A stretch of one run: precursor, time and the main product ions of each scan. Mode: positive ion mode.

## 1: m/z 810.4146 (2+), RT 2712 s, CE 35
                 Mass    relative abundance
              308.212                     5
              439.223                     3
              456.261                     4
              538.299                     2
              666.074                    20
              666.930                     2
              671.125                     2
              679.870                    54
              680.535                    38
              681.638                     2
              722.401                    12
              723.081                    12
              727.726                     7
              728.530                     3
              736.357                   100
              737.052                    73
              737.991                     2
              780.397                     2
              788.024                    25
              788.957                     5
              792.661                     3
              793.480                    12
              794.805                     2
              801.640                     3
              994.392                     6
              995.402                     4
             1065.502                    12
             1066.433                     7
             1136.507                     2
             1164.468                    33
             1165.530                    19
             1166.638                     4
             1221.533                    11
             1222.448                     9
             1223.507                     3
             1358.587                     3

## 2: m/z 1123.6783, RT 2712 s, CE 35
                 Mass    relative abundance
              863.477                     3
              994.561                     7
             1037.609                     4
             1065.587                   100
             1066.572                     2
             1095.615                     4
             1105.619                    25

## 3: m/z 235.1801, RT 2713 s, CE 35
                 Mass    relative abundance
               86.001                   100
               87.006                     5

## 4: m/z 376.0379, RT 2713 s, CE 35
                 Mass    relative abundance
              307.917                   100
              308.944                     6

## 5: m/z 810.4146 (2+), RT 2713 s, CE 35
                 Mass    relative abundance
              308.210                     3
              421.237                     2
              439.271                     3
              456.295                     2
              538.313                     3
              609.286                     2
              626.264                     3
              666.129                    20
              667.018                     3
              679.775                    48
              680.487                    41
              681.521                     3
              722.649                    21
              727.369                     2
              728.078                     7
              736.386                   100
              737.038                    75
              780.366                     2
              787.902                    13
              788.614                    15
              793.103                    10
              794.107                     5
              994.319                     7
              995.450                     2
             1065.389                    13
             1066.420                     7
             1164.436                    28
             1165.510                    16
             1166.500                     5
             1221.498                    12
             1222.533                     8
             1223.419                     3
             1358.503                     2

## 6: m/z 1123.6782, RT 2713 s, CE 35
                 Mass    relative abundance
              863.430                     3
              994.551                     8
             1037.611                     4
             1065.562                   100
             1066.491                     2
             1095.534                     4
             1105.606                    24

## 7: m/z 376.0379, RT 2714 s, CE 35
                 Mass    relative abundance
              307.929                   100
              308.968                     5

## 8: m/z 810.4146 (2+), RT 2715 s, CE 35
                 Mass    relative abundance
              308.225                     2
              456.125                     2
              665.888                     9
              666.563                     7
              679.767                    31
              680.486                    29
              722.623                    13
              727.754                     5
              728.543                     3
              736.041                     8
              736.687                   100
              788.101                    16
              788.956                     3
              792.767                     3
              793.371                     5
              794.100                     3
              994.382                     5
              995.394                     2
             1065.451                     6
             1066.427                     5
             1164.478                    19
             1165.500                    12
             1166.496                     3
             1221.486                     9
             1222.574                     5

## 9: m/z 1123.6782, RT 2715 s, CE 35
                 Mass    relative abundance
              863.540                     2
              994.543                     8
             1037.618                     4
             1065.553                   100
             1066.707                     2
             1095.591                     3
             1105.589                    23

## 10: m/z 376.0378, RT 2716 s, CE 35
                 Mass    relative abundance
              307.945                   100
              308.914                     6

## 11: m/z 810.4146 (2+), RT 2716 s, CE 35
                 Mass    relative abundance
              308.229                     3
              666.033                    13
              679.801                    29
              680.510                    28
              722.380                     7
              723.077                     9
              727.699                     6
              736.551                   100
              737.470                    15
              787.896                    12
              788.572                    10
              792.759                     3
              793.405                     5
              794.094                     3
              994.392                     5
             1065.430                     9
             1066.449                     4
             1164.549                    20
             1165.544                    10
             1166.503                     3
             1221.417                     8
             1222.641                     7

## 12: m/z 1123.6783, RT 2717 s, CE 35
                 Mass    relative abundance
              863.646                     2
              994.673                     7
             1037.626                     4
             1065.597                   100
             1066.703                     2
             1095.605                     3
             1105.575                    23

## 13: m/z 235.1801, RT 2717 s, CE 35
                 Mass    relative abundance
               86.021                   100
               87.014                     6

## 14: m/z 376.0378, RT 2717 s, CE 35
                 Mass    relative abundance
              307.929                   100
              309.039                     7

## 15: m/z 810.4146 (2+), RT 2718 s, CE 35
                 Mass    relative abundance
              308.139                     3
              456.189                     2
              665.832                    10
              666.703                     8
              679.792                    31
              680.498                    28
              722.321                     9
              723.175                     8
              727.658                     5
              728.385                     2
              735.926                     8
              736.599                   100
              737.505                    12
              788.112                    16
              793.255                     6
              794.005                     3
              994.364                     4
              995.460                     3
             1065.450                     8
             1066.471                     3
             1164.439                    18
             1165.483                    11
             1166.561                     3
             1221.516                     8
             1222.635                     6

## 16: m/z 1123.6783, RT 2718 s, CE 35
                 Mass    relative abundance
              863.440                     3
              994.536                     8
             1037.576                     5
             1065.598                   100
             1066.577                     2
             1095.587                     3
             1105.616                    24

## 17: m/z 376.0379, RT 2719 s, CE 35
                 Mass    relative abundance
              307.930                   100
              309.060                     5

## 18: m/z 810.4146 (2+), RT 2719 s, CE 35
                 Mass    relative abundance
              308.213                     4
              439.160                     3
              456.263                     4
              538.212                     3
              555.222                     2
              626.264                     2
              665.818                    12
              666.488                    12
              671.119                     4
              679.768                    52
              680.548                    46
              722.467                    15
              723.372                     4
              727.305                     3
              728.050                     6
              736.349                   100
              737.060                    81
              780.246                     3
              787.785                    14
              788.397                    12
              789.119                     4
              792.840                     6
              793.752                    10
              994.352                     5
              995.366                     4
             1065.441                    13
             1066.493                     8
             1067.336                     2
             1163.919                     4
             1164.543                    25
             1165.435                    17
             1166.537                     6
             1221.462                    12
             1222.571                     8
             1223.541                     3
             1358.584                     3

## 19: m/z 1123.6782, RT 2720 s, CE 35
                 Mass    relative abundance
              863.407                     3
              994.544                     7
             1037.540                     4
             1065.562                   100
             1066.680                     2
             1095.605                     3
             1105.597                    27

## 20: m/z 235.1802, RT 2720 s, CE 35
                 Mass    relative abundance
               86.023                   100
               87.008                     5

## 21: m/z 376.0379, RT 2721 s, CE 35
                 Mass    relative abundance
              307.956                   100
              308.974                     8

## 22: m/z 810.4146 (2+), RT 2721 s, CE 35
                 Mass    relative abundance
              308.137                     2
              665.844                     9
              666.595                     9
              679.886                    34
              680.557                    25
              722.367                     8
              723.096                     9
              727.646                     5
              736.528                   100
              737.422                    14
              788.090                    16
              788.968                     4
              793.100                     8
              793.998                     3
              994.280                     4
             1065.416                     8
             1066.456                     4
             1164.497                    20
             1165.456                    11
             1166.437                     3
             1221.516                     8
             1222.483                     5

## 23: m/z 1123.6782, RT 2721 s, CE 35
                 Mass    relative abundance
              863.503                     3
              994.575                     8
             1037.508                     5
             1065.599                   100
             1066.609                     3
             1095.555                     3
             1105.602                    25

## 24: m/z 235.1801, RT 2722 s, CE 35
                 Mass    relative abundance
               86.004                   100
               87.105                     6

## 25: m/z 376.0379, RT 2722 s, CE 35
                 Mass    relative abundance
              307.929                   100
              308.949                     5

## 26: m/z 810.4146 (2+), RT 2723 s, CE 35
                 Mass    relative abundance
              308.185                     4
              439.172                     3
              456.108                     3
              538.267                     4
              555.346                     2
              665.780                    12
              666.419                    13
              667.040                     3
              671.382                     2
              679.806                    52
              680.528                    50
              722.410                    14
              723.039                    12
              727.668                     7
              728.481                     2
              736.353                   100
              737.059                    81
              780.431                     2
              788.074                    29
              789.126                     5
              792.774                     4
              793.564                    10
              994.387                     7
              995.399                     4
             1065.379                    14
             1066.392                     8
             1067.449                     2
             1136.455                     2
             1164.484                    32
             1165.543                    23
             1166.657                     5
             1221.491                    12
             1222.484                     9
             1223.481                     3
             1358.554                     3

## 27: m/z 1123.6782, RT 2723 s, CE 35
                 Mass    relative abundance
              863.354                     3
              994.528                     7
             1037.557                     4
             1065.591                   100
             1066.581                     2
             1095.650                     3
             1105.635                    23

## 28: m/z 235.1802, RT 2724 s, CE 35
                 Mass    relative abundance
               86.024                   100
               87.059                     5

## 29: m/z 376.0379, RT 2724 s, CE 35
                 Mass    relative abundance
              307.954                   100
              308.913                     6

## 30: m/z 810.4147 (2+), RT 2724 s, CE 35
                 Mass    relative abundance
              308.164                     5
              421.265                     3
              456.186                     5
              538.151                     4
              555.270                     4
              665.787                    17
              666.551                    14
              671.642                     4
              679.721                    58
              680.538                    57
              681.747                     3
              722.599                    30
              723.547                     3
              727.712                     9
              728.531                     3
              736.303                   100
              736.906                    93
              737.574                    22
              780.361                     4
              787.807                    17
              788.659                    20
              793.290                    14
              794.172                     5
              801.681                     3
              994.365                     9
             1065.350                    19
             1066.455                     7
             1067.427                     3
             1136.559                     3
             1164.462                    41
             1165.534                    21
             1166.529                     8
             1221.557                    16
             1222.566                    10
             1223.502                     3
             1358.657                     3

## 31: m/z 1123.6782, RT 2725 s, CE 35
                 Mass    relative abundance
              863.661                     2
              898.546                     2
              994.561                     7
             1037.541                     4
             1065.589                   100
             1066.533                     3
             1095.730                     3
             1105.581                    24

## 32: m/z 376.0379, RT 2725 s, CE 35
                 Mass    relative abundance
              307.942                   100
              309.000                     7

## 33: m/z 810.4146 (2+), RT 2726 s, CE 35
                 Mass    relative abundance
              308.269                     2
              538.166                     2
              665.841                     9
              666.560                     6
              679.974                    52
              681.060                     9
              722.362                     6
              722.997                     9
              727.663                     5
              736.510                   100
              737.451                    14
              788.056                    17
              788.911                     3
              793.166                     7
              794.074                     3
              994.349                     3
              995.347                     2
             1065.425                    10
             1066.427                     6
             1164.476                    18
             1165.479                    11
             1166.432                     4
             1221.484                     8
             1222.556                     5
             1223.633                     2

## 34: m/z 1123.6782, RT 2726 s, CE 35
                 Mass    relative abundance
              863.524                     2
              994.525                     8
             1037.642                     4
             1065.550                   100
             1066.499                     2
             1095.664                     3
             1105.605                    25

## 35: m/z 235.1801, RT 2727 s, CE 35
                 Mass    relative abundance
               86.033                   100
               87.140                     5

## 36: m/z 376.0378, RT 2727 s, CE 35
                 Mass    relative abundance
              307.984                   100
              308.898                     6

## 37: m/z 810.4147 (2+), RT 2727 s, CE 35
                 Mass    relative abundance
              308.163                     4
              456.234                     3
              538.243                     3
              666.104                    21
              667.023                     3
              680.027                    80
              680.949                    13
              722.610                    19
              723.510                     3
              727.454                     3
              728.261                     6
              736.376                   100
              737.057                    81
              780.156                     2
              787.795                    13
              788.539                    15
              793.176                    13
              794.024                     6
              801.714                     3
              994.399                     7
              995.402                     3
             1065.403                    13
             1066.357                     6
             1136.689                     3
             1163.882                     2
             1164.496                    30
             1165.544                    17
             1166.530                     4
             1221.487                    11
             1222.499                     9
             1223.499                     3

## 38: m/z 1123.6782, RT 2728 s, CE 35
                 Mass    relative abundance
              863.419                     3
              994.447                     7
             1037.532                     5
             1065.574                   100
             1095.553                     3
             1105.577                    26

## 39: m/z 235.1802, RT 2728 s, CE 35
                 Mass    relative abundance
               86.026                   100
               87.080                     5

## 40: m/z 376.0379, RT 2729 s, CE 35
                 Mass    relative abundance
              307.939                   100
              308.974                     5

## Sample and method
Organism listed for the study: Cucurbita maxima
Acquired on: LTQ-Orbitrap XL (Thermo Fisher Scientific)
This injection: tissue: fruit; organism: Cucurbita maxima; isolate: KDRI2022_SE67_CM0001; treatment: raw
Dataset: LC-MS analysis of boiled squash
Accession: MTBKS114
